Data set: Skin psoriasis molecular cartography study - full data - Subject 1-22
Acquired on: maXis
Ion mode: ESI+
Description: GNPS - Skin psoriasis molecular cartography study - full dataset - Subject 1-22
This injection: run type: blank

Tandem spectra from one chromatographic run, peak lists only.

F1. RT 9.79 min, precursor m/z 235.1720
87.9769 (329), 105.0005 (450), 168.0403 (999), 169.0390 (428), 191.0233 (417), 192.8962 (516)

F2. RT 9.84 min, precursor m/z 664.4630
245.1145 (83), 301.0968 (81), 327.0765 (376), 328.0802 (78), 383.1455 (157), 384.1425 (123), 385.1530 (84), 439.2167 (312), 440.2192 (118), 495.2669 (999), 496.2616 (159), 497.2963 (112), 551.3253 (435), 552.3372 (228), 553.3471 (83), 607.3880 (491), 608.3999 (304), 664.4634 (570)

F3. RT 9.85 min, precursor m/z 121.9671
103.9560 (433), 121.9661 (999)

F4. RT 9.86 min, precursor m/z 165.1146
124.0133 (39), 124.0864 (488), 125.0695 (162), 165.1129 (999)

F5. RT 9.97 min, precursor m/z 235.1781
151.0078 (20), 168.0413 (185), 189.9588 (108), 190.0208 (205), 194.9643 (29), 235.1810 (999)

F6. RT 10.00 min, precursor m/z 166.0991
83.0575 (159), 124.0869 (999)
